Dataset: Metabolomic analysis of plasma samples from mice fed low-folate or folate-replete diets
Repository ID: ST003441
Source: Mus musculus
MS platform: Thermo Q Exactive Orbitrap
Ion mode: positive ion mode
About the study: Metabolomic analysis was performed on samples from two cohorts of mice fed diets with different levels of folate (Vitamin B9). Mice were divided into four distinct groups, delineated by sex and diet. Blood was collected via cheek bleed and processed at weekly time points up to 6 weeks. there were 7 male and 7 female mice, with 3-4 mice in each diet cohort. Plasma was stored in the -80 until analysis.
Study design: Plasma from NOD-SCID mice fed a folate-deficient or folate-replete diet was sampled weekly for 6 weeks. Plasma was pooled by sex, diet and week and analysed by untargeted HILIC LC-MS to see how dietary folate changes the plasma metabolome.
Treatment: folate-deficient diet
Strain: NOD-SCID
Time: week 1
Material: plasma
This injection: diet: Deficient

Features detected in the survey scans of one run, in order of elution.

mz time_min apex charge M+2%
144.102 8.02 4.7e5 - -
971.361 8.02 4.4e5 - -
874.128 8.02 4.0e5 - -
134.081 8.02 2.9e5 - -
860.724 8.02 2.3e5 - -
708.372 8.04 9.4e5 - -
743.792 8.04 8.0e5 - -
875.729 8.04 6.4e5 - -
266.111 8.04 5.6e5 - -
872.126 8.04 4.8e5 - -
969.365 8.04 4.3e5 - -
362.138 8.04 3.8e5 - -
735.395 8.04 3.6e5 3 -
874.988 8.04 3.4e5 - -
856.580 8.04 2.6e5 - -
290.160 8.04 2.1e5 - -
929.239 8.06 4.0e5 - -
315.082 8.06 3.4e5 - -
875.830 8.06 3.4e5 - -
190.119 8.06 3.2e5 - -
445.165 8.06 3.1e5 - -
874.873 8.06 2.7e5 - -
782.832 8.08 7.7e5 - -
743.890 8.08 5.3e5 - -
742.089 8.08 2.2e5 - -
800.614 8.08 1.9e5 - -
423.183 8.08 1.6e5 - -
708.230 8.10 8.4e5 - -
674.762 8.10 2.4e5 - -
322.847 8.10 2.1e5 - -
206.045 8.10 1.9e5 - -
675.946 8.12 3.7e5 - -
929.364 8.12 2.8e5 - -
213.123 8.12 2.1e5 - -
972.806 8.14 2.5e5 - -
972.143 8.14 2.5e5 - -
736.397 8.14 2.0e5 - -
385.129 8.14 1.8e5 - -
303.118 8.16 2.9e5 - -
763.594 8.16 2.1e5 - -
